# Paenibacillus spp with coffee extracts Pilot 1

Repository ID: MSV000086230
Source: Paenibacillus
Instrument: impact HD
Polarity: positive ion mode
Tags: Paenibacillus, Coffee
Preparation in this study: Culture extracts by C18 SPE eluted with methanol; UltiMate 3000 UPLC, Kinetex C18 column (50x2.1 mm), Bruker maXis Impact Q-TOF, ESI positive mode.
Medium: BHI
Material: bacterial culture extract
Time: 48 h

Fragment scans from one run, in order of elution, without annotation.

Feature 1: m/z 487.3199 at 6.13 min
x = np.array([229.1357, 466.2950, 466.7981, 487.3190])
height = np.array([1, 2, 1, 100])

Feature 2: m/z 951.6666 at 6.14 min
x = np.array([949.6460, 951.6663])
height = np.array([1, 100])

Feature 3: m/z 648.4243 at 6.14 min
x = np.array([131.0397, 214.9484, 244.1104, 611.4029, 611.9086, 612.4127, 612.9144, 613.4159, 613.9174, 645.3999, 646.4296, 646.7092, 648.4242])
height = np.array([2, 2, 3, 5, 2, 100, 67, 25, 8, 2, 6, 2, 100])

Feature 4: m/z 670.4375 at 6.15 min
x = np.array([117.0221, 157.1030, 195.0654, 228.9649, 244.1119, 301.1957, 363.1578, 465.2029, 487.3147, 519.2579, 520.2578, 545.3534, 546.3373, 612.4160, 612.9102, 613.4169, 623.3821, 626.4120, 634.4303, 634.9253, 641.4390, 641.9371, 666.8898, 667.0591, 667.4130, 668.4480, 670.4382])
height = np.array([2, 1, 4, 2, 1, 1, 1, 1, 2, 5, 1, 1, 1, 3, 1, 1, 1, 1, 2, 1, 5, 4, 1, 1, 1, 2, 100])

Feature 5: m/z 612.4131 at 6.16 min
x = np.array([582.3865, 610.7166, 612.4130])
height = np.array([1, 1, 100])

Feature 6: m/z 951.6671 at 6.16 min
x = np.array([949.6479, 951.6655])
height = np.array([4, 100])

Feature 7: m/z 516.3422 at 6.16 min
x = np.array([214.9492, 228.9653, 245.0947, 301.1999, 444.3735, 487.3198, 495.3162, 495.8206, 516.3416])
height = np.array([1, 1, 1, 1, 1, 1, 1, 1, 100])

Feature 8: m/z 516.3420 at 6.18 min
x = np.array([214.9458, 301.1982, 495.3174, 495.8176, 516.3407])
height = np.array([1, 1, 1, 1, 100])

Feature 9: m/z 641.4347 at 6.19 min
x = np.array([117.0579, 611.4017, 611.9086, 612.4103, 612.9097, 641.4343])
height = np.array([1, 1, 1, 2, 1, 100])

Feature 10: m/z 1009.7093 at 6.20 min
x = np.array([1009.7092])
height = np.array([100])

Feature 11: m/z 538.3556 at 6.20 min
x = np.array([104.9584, 184.8657, 186.9687, 223.0432, 256.2502, 282.2634, 284.2781, 284.9956, 299.0446, 311.2856, 312.2886, 355.0584, 357.0575, 364.1611, 393.3719, 497.2785, 517.3317, 517.8276, 527.3294, 535.2410, 536.4322, 538.3542])
height = np.array([1, 1, 1, 1, 1, 2, 1, 1, 1, 1, 1, 2, 1, 1, 1, 2, 2, 1, 1, 1, 1, 100])

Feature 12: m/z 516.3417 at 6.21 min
x = np.array([495.3164, 495.8220, 516.3418])
height = np.array([1, 1, 100])

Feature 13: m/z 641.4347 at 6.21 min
x = np.array([611.4016, 641.4339])
height = np.array([1, 100])

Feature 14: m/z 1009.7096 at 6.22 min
x = np.array([1009.7090])
height = np.array([100])

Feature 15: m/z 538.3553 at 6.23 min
x = np.array([104.9588, 157.0975, 186.9702, 215.1204, 240.9496, 256.2467, 282.2646, 283.2613, 301.1972, 311.2822, 312.2941, 363.1662, 497.2733, 516.3362, 517.3282, 517.8339, 527.3312, 527.8289, 535.3203, 536.3055, 538.3543])
height = np.array([2, 2, 2, 2, 1, 2, 3, 1, 1, 1, 1, 1, 2, 1, 2, 1, 2, 1, 1, 1, 100])

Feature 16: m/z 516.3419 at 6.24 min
x = np.array([495.3171, 495.8180, 516.3413])
height = np.array([2, 1, 100])

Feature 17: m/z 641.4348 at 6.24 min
x = np.array([640.4224, 640.9267, 641.4344])
height = np.array([2, 1, 100])

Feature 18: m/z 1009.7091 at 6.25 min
x = np.array([1009.7084])
height = np.array([100])

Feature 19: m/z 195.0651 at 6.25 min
x = np.array([70.0252, 83.0244, 98.0256, 109.0061, 110.0388, 123.0122, 124.0807, 138.0373, 139.0409, 154.0472, 195.0648])
height = np.array([3, 9, 5, 3, 21, 15, 3, 100, 3, 3, 25])

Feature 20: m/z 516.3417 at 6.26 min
x = np.array([495.3184, 495.8230, 516.3412])
height = np.array([1, 1, 100])

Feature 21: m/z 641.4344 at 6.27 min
x = np.array([611.4019, 641.4346])
height = np.array([1, 100])

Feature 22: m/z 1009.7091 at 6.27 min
x = np.array([1007.6959, 1009.7084])
height = np.array([1, 100])

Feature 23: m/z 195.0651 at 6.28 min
x = np.array([70.0230, 81.0076, 83.0238, 97.0046, 98.0258, 109.0063, 110.0381, 123.0119, 138.0370, 139.0396, 141.1091, 154.0467, 195.0652])
height = np.array([2, 3, 6, 3, 5, 5, 30, 16, 100, 9, 2, 9, 31])

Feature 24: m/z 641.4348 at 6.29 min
x = np.array([611.4023, 641.4338])
height = np.array([1, 100])

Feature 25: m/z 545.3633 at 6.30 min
x = np.array([186.9719, 516.3430, 516.8449, 524.3418, 524.8430, 545.3631])
height = np.array([1, 3, 2, 1, 1, 100])

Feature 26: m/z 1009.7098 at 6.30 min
x = np.array([381.2870, 1007.6926, 1009.7078])
height = np.array([1, 4, 100])

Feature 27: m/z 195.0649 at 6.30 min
x = np.array([70.0252, 83.0239, 97.0043, 98.0240, 108.0240, 110.0381, 123.0124, 138.0370, 139.0389, 154.0471, 195.0658])
height = np.array([4, 3, 2, 6, 2, 24, 22, 100, 5, 5, 20])

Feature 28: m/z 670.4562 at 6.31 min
x = np.array([195.0621, 228.9666, 519.2633, 633.9236, 640.4251, 640.9339, 641.4327, 641.9336, 642.4370, 666.7418, 670.4551])
height = np.array([1, 1, 1, 1, 1, 1, 7, 3, 1, 1, 100])

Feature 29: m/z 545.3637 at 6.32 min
x = np.array([104.9593, 157.0953, 524.3405, 524.8377, 545.3636])
height = np.array([1, 1, 1, 1, 100])

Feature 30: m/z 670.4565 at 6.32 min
x = np.array([240.9486, 519.2582, 640.4218, 640.9362, 641.4362, 641.9353, 670.4558])
height = np.array([1, 1, 1, 1, 3, 1, 100])

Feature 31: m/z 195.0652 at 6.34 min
x = np.array([83.0233, 98.0240, 110.0380, 111.0249, 123.0109, 138.0369, 139.0426, 195.0639])
height = np.array([5, 5, 26, 2, 17, 100, 2, 26])

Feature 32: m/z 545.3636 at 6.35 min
x = np.array([524.3375, 524.8430, 545.3634])
height = np.array([2, 1, 100])

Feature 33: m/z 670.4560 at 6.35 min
x = np.array([175.1100, 640.4240, 670.4557])
height = np.array([1, 1, 100])

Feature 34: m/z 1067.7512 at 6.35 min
x = np.array([1067.7515])
height = np.array([100])

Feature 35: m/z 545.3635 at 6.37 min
x = np.array([524.3382, 524.8403, 545.3630])
height = np.array([2, 1, 100])

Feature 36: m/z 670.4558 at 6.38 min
x = np.array([669.4446, 669.9483, 670.4558])
height = np.array([2, 1, 100])

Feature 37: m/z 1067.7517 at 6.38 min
x = np.array([157.0947, 1067.7524])
height = np.array([1, 100])

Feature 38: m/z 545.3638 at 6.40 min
x = np.array([524.3416, 524.8414, 545.3634])
height = np.array([1, 1, 100])

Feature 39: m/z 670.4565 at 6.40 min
x = np.array([640.4228, 670.4561])
height = np.array([1, 100])

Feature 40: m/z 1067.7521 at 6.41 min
x = np.array([157.0935, 1065.7334, 1067.7513])
height = np.array([1, 1, 100])

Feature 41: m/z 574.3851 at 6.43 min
x = np.array([183.1246, 211.1225, 223.1337, 251.1310, 326.1988, 545.3643, 545.8654, 546.3658, 553.3607, 554.3627, 571.3636, 572.0291, 574.3852])
height = np.array([1, 2, 1, 1, 1, 7, 4, 1, 2, 1, 1, 1, 100])

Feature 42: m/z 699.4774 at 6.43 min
x = np.array([175.1101, 385.2239, 662.4409, 662.9462, 665.4075, 665.9197, 669.4435, 669.9490, 670.4554, 670.9564, 671.4575, 671.9584, 675.4011, 699.4772])
height = np.array([1, 1, 1, 1, 1, 1, 2, 1, 11, 7, 2, 1, 1, 100])

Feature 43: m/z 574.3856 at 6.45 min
x = np.array([183.1262, 211.1215, 223.1341, 251.1334, 553.3618, 553.8632, 574.3849])
height = np.array([1, 1, 1, 1, 1, 1, 100])

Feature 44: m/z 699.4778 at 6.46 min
x = np.array([669.4489, 670.4546, 670.9606, 699.4772])
height = np.array([1, 3, 2, 100])

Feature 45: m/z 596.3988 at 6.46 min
x = np.array([157.0931, 172.9545, 214.9466, 228.9644, 310.2954, 311.3011, 327.3293, 519.2529, 574.3874, 575.3723, 575.8738, 585.3803, 585.8810, 596.3989])
height = np.array([1, 1, 1, 2, 3, 1, 1, 1, 1, 2, 1, 1, 1, 100])

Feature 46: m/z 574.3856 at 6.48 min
x = np.array([553.3608, 553.8626, 574.3849])
height = np.array([1, 1, 100])

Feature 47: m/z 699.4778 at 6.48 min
x = np.array([117.0596, 574.3844, 669.4496, 670.4496, 670.9592, 699.4772])
height = np.array([1, 1, 1, 1, 1, 100])

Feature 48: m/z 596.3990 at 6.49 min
x = np.array([64.9368, 157.0961, 214.9473, 228.9660, 230.9171, 309.3130, 310.2973, 311.3000, 327.3283, 519.2582, 535.2570, 574.3836, 574.8784, 575.3705, 575.8756, 585.3764, 585.8703, 593.3981, 596.3984])
height = np.array([1, 1, 2, 2, 1, 1, 2, 1, 1, 1, 1, 1, 1, 1, 1, 2, 1, 1, 100])

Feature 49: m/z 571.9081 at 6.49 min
x = np.array([99.0454, 157.0960, 214.9461, 215.1445, 223.1345, 228.9646, 251.1327, 326.1954, 371.2295, 553.3629, 553.8630, 554.3663, 568.3877, 568.8882, 569.3895])
height = np.array([10, 34, 14, 7, 8, 10, 11, 8, 8, 100, 62, 27, 11, 27, 15])

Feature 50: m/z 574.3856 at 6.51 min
x = np.array([553.3596, 553.8649, 574.3849])
height = np.array([1, 1, 100])

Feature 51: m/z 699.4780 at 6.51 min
x = np.array([117.0591, 669.4487, 699.4777])
height = np.array([1, 1, 100])
